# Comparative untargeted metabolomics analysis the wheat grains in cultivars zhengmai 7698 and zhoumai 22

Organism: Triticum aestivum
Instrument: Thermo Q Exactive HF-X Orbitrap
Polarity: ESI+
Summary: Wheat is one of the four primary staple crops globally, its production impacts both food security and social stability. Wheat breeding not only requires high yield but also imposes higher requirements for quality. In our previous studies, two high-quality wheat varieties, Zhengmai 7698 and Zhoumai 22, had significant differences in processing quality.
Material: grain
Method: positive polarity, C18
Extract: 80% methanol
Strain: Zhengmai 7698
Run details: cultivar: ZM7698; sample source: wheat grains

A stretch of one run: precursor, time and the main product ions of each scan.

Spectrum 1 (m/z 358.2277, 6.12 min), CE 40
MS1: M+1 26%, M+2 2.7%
214.832 1
214.858 1
222.115 1
237.138 2
251.155 1
314.177 1
315.185 1
342.196 24
343.203 7
344.207 1
346.169 1
358.227 100

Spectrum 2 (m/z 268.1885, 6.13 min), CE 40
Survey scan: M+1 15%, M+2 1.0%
217.935 2
236.162 100
237.166 5
268.188 86

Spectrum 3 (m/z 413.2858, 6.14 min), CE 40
239.126 8
300.969 18
353.229 8
381.261 59
395.241 100
396.247 10

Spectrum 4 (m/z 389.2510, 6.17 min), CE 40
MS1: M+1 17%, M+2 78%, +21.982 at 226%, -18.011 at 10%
64.978 1
81.070 1
95.086 1
217.860 1
217.886 1
300.963 1
357.133 1
357.206 1
371.224 1
389.251 100

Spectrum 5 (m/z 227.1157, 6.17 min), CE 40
84.960 3
90.977 100
158.964 20
195.099 3

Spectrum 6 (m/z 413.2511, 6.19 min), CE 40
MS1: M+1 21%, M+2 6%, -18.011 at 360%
64.978 1
300.981 1
381.261 5
395.241 5
413.249 100

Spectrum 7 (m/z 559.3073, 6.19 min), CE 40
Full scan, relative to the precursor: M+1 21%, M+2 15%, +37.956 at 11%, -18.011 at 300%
56.966 2
58.961 3
64.978 8
75.900 1
160.819 1
185.043 1
203.053 1
214.946 12
300.950 2
300.983 1
309.201 1
361.238 2
379.243 5
397.260 4
415.258 1
427.160 1
497.307 2
499.270 1
513.312 1
527.320 1
541.293 5
559.310 100

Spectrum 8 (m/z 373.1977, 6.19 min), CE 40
62.982 3
64.978 3
93.070 1
95.050 1
107.086 1
109.065 1
217.083 1
251.156 1
252.158 1
300.950 3
300.991 1
313.176 2
329.197 2
341.134 1
355.188 2
355.233 1
356.216 2
357.215 50
358.222 4
373.196 100

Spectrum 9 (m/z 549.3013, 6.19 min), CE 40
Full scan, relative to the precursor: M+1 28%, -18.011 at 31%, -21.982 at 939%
58.961 2
61.034 3
62.982 8
64.978 9
103.013 29
104.991 5
145.023 3
147.003 40
184.072 2
216.161 9
216.186 3
300.971 3
343.219 2
345.233 6
357.235 2
365.262 5
405.259 12
425.283 3
467.297 8
489.273 2
517.306 3
549.293 100

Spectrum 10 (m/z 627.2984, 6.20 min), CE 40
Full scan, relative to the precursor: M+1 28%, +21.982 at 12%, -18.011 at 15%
64.978 3
82.099 2
85.890 2
119.127 2
121.109 2
210.935 2
215.858 16
215.884 7
245.061 7
289.052 17
291.069 2
300.961 7
361.236 18
379.245 11
387.907 2
541.294 4
565.298 3
583.310 15
627.293 100

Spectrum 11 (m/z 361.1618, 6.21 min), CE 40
64.978 3
69.070 1
80.921 1
81.070 1
91.054 1
93.070 1
107.086 1
109.100 1
175.077 1
300.949 2
300.990 1
329.172 1
338.690 1
343.186 2
344.254 1
361.159 100

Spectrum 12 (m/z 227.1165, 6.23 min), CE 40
90.977 100
158.963 21

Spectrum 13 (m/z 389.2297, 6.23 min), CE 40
55.055 62
62.982 50
64.978 73
70.066 32
81.070 85
95.086 49
105.070 34
133.101 35
185.947 39
269.106 35
279.903 31
288.941 32
300.958 100
371.178 66
371.225 60
371.288 36

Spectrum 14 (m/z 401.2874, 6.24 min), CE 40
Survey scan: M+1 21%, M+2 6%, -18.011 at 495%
64.978 1
72.081 2
95.086 1
217.198 1
366.301 1
401.286 100

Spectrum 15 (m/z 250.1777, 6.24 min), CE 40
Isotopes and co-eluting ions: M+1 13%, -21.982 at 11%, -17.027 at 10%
215.264 2
250.177 100

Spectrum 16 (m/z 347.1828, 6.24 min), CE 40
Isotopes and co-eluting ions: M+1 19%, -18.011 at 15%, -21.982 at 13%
64.978 1
80.948 1
136.062 1
170.022 2
185.045 1
220.130 1
222.109 1
288.157 1
300.968 1
315.120 3
315.156 1
315.191 1
329.173 2
330.280 2
347.181 100

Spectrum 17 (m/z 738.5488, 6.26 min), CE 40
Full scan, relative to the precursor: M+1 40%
51.939 1
82.057 2
82.063 3
145.839 1
192.186 1
279.772 2
300.979 8
484.321 3
535.299 2
709.962 3
738.549 100

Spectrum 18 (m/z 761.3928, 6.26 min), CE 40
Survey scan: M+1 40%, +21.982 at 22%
60.082 4
71.074 2
86.097 25
98.985 2
125.000 17
184.074 100
185.077 10
203.054 2
213.995 7
214.021 18
245.064 2
289.052 2
300.978 5
457.233 2
495.332 4
581.329 4
717.409 2
761.390 20

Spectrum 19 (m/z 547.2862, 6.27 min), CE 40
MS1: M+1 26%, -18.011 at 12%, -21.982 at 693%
62.982 20
64.978 26
103.013 84
104.992 9
117.028 5
133.024 5
145.024 8
147.003 100
221.152 12
259.165 26
275.159 5
277.174 5
300.941 6
300.983 7
343.222 8
355.222 6
363.250 25
381.259 7
385.233 5
403.244 37
423.272 15
465.282 42

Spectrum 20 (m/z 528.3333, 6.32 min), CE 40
58.961 12
64.978 99
96.111 11
185.042 23
203.053 73
300.951 77
317.141 11
349.273 100
367.280 13
369.456 11
438.002 12
467.329 20
511.308 45

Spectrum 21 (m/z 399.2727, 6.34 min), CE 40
319.194 70
381.258 100

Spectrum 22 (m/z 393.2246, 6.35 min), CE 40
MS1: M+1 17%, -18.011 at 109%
56.965 2
57.071 6
64.978 1
70.066 1
209.130 2
214.792 5
218.128 2
267.097 3
275.176 2
292.201 2
293.184 2
300.978 1
302.185 4
335.182 1
357.251 2
361.131 1
375.213 5
375.263 2
376.259 45
377.262 2
379.141 2
393.222 100

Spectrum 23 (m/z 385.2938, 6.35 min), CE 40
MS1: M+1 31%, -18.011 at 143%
64.978 1
81.070 1
93.070 1
95.049 1
109.065 1
109.101 1
253.130 1
267.067 1
300.950 1
335.207 1
353.216 1
371.227 1
385.290 100

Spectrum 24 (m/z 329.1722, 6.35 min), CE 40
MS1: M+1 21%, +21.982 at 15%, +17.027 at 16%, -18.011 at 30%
56.965 1
62.983 1
67.055 1
79.055 1
81.070 1
84.960 1
93.070 1
95.050 1
95.086 1
107.085 1
109.101 1
119.086 1
133.101 1
147.117 1
283.030 1
283.085 2
297.046 3
297.137 1
300.961 1
301.094 1
311.163 1
329.172 100

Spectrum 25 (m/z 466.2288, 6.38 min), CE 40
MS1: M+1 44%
80.050 4
217.991 4
398.241 100
399.244 4
409.162 7
434.347 3

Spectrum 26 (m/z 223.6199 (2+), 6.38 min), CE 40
57.069 5
57.073 4
149.023 2
196.596 4
207.607 39
208.108 8
216.612 100
217.114 19
223.620 15
226.044 3
227.023 2
228.120 6
330.149 2
348.159 13

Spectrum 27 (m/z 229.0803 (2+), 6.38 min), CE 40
56.966 24
57.034 8
84.960 7
93.070 35
98.976 24
105.070 11
107.026 10
110.976 18
121.065 100
128.986 11
140.030 19
140.986 8
153.038 52
158.997 12
162.044 66
162.545 7
169.052 13
171.049 7
173.012 8
173.552 8
191.054 7
213.067 19

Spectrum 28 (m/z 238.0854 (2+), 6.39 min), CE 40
57.071 7
62.445 7
62.448 12
93.070 14
98.976 10
121.065 37
131.085 8
153.039 16
162.044 21
169.050 6
213.068 8
213.390 21
213.416 100
216.613 23
217.114 6
222.074 6
223.620 6
224.066 14
225.042 26
227.022 9
241.040 9
300.965 35

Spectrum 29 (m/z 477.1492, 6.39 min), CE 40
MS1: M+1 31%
300.963 4
357.079 2
409.162 100
410.165 8
445.279 4
477.142 5

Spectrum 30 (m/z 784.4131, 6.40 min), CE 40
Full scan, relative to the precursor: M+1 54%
86.097 10
124.938 36
125.000 10
184.074 35
197.973 7
300.939 12
300.981 28
398.241 100
399.245 9
461.207 65
711.047 12

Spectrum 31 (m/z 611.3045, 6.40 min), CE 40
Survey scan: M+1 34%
67.920 3
232.878 2
245.063 14
289.054 31
300.959 12
345.238 10
363.249 13
476.260 3
525.298 3
567.312 12
593.282 3
611.302 100

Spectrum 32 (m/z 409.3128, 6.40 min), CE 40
289.104 100
300.960 92

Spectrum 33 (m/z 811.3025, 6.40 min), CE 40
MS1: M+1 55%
64.891 6
134.083 8
143.002 13
150.105 7
184.073 7
214.115 100
300.942 15
300.983 16
425.131 11
443.135 7
777.281 7

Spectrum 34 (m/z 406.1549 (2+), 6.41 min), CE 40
69.034 5
98.976 13
105.070 96
106.074 9
110.976 5
121.065 9
122.013 5
124.991 10
143.001 11
144.025 23
147.080 5
162.044 6
166.039 32
185.012 13
203.023 9
213.840 8
226.067 40
226.569 7
286.096 100
286.597 26
346.125 39
346.626 13

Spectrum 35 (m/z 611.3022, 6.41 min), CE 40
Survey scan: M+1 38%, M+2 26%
64.978 3
67.920 3
67.924 2
72.980 2
183.937 2
199.029 2
203.053 3
218.049 12
245.063 12
286.099 2
289.053 27
300.957 5
343.383 2
345.241 10
363.249 15
567.315 14
611.302 100

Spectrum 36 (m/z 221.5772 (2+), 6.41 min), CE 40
58.066 100
59.069 3
74.061 5
81.070 2
90.977 28
93.070 4
96.081 2
107.086 3
119.049 3
119.086 3
121.065 4
148.076 5
160.076 6
161.133 2
213.857 15
300.961 4

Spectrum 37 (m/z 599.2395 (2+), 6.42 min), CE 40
82.806 27
93.070 41
95.086 99
105.070 100
109.101 59
166.040 41
221.600 53
221.621 70
238.856 29
286.096 41
300.974 56
312.956 28
346.125 56
406.153 61
619.756 30
722.144 34

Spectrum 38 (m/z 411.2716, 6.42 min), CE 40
97.065 96
109.065 100
379.248 36
411.269 68

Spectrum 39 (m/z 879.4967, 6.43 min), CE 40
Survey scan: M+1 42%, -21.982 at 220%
116.077 2
124.937 5
142.948 3
172.132 2
215.273 16
268.980 5
283.018 4
286.990 100
300.946 4
300.981 4
305.000 4
461.203 4
740.865 2
826.759 2
879.497 35

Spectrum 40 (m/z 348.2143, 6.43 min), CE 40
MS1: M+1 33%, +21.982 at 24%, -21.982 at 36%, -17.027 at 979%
55.055 56
56.965 41
67.055 58
81.070 58
91.055 44
93.071 46
93.093 42
95.086 50
105.070 100
107.085 57
109.101 69
119.085 64
121.065 42
136.062 78
215.241 98
261.147 48
291.157 54
300.982 47
331.154 80
331.193 72
334.194 42
346.084 49

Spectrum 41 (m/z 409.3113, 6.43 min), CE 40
289.103 100

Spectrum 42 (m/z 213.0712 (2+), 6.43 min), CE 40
56.965 30
57.034 8
84.960 8
93.070 39
98.976 23
107.026 13
110.976 16
116.986 7
121.065 100
128.986 11
140.031 13
153.038 18
154.062 10
157.101 7
158.997 14
162.044 23
171.116 7
173.012 9
181.050 21
213.073 7
216.041 7
216.067 17

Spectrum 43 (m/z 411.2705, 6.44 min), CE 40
97.065 89
109.065 100
216.921 69
379.245 34
411.271 94

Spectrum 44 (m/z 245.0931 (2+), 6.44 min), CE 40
56.965 23
93.070 32
98.976 25
105.070 15
110.976 19
121.065 100
140.030 17
153.038 65
153.540 10
158.996 11
162.044 88
162.545 12
169.051 15
171.049 11
173.012 9
191.053 9
213.067 70
213.569 19
215.482 10
222.072 41
222.574 10
231.077 18

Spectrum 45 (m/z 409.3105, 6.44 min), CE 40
213.876 100
289.104 17
300.961 29

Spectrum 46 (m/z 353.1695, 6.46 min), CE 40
215.201 8
321.206 5
335.159 7
335.217 6
339.220 5
353.171 100

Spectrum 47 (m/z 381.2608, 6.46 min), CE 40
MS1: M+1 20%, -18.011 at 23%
300.973 1
363.250 1
363.300 1
381.261 100

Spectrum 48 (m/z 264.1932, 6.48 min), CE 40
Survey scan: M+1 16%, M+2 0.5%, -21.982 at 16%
219.763 1
264.193 100

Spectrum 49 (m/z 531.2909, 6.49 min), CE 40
59.026 33
59.030 35
62.982 18
64.978 22
103.013 64
145.024 21
147.003 100
207.024 26
221.151 7
259.163 22
277.175 7
300.960 18
347.256 38
369.235 18
387.245 17
449.287 13
499.300 9
503.259 13

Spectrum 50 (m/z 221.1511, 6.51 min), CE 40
58.066 50
74.061 2
90.977 25
138.091 1
146.060 2
148.076 3
160.076 3
215.030 4
221.152 100

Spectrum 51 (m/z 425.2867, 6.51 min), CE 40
90.977 88
220.934 51
288.922 62
300.972 32
425.289 100

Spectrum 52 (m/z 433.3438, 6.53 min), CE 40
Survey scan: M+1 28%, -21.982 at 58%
64.978 2
86.097 1
90.977 1
93.070 1
105.070 1
106.074 1
181.873 1
224.995 1
233.113 1
300.968 2
317.172 1
375.215 1
401.227 1
415.247 1
433.343 100

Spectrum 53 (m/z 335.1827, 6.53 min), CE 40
81.070 1
90.977 1
93.070 1
95.086 1
109.065 1
215.084 4
215.108 1
219.091 1
267.097 1
299.198 4
300.975 1
303.156 1
303.192 1
317.174 1
317.208 27
318.211 2
335.181 100

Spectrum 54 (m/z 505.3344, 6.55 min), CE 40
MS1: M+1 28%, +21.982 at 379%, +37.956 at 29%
56.917 1
64.978 1
81.070 1
213.773 3
213.807 1
234.819 1
300.942 1
300.980 1
301.058 1
348.345 1
437.198 1
467.470 1
505.336 100

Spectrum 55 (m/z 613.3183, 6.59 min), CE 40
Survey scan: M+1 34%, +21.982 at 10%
55.005 2
108.980 2
157.929 2
204.811 2
212.220 2
216.100 2
217.877 16
245.063 12
257.975 2
289.053 35
300.968 4
347.252 6
365.263 9
569.328 12
613.316 100

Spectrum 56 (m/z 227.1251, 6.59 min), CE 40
90.977 100
158.964 20

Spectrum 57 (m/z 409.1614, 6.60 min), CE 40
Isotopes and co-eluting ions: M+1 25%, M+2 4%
300.982 1
409.162 100

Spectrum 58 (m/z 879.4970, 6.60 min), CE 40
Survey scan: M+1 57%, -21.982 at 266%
124.938 7
142.948 3
268.979 6
283.020 4
286.990 100
300.938 4
300.997 2
305.000 5
437.204 3
461.202 6
879.496 36

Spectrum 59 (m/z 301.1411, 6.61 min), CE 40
57.071 3
69.061 1
70.066 4
81.070 2
84.960 3
90.933 1
95.049 2
95.086 2
132.102 3
133.102 1
145.102 1
146.118 2
153.018 1
230.058 1
245.079 1
258.053 3
286.047 2
301.141 100

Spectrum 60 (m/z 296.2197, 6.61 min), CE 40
216.140 52
264.193 100
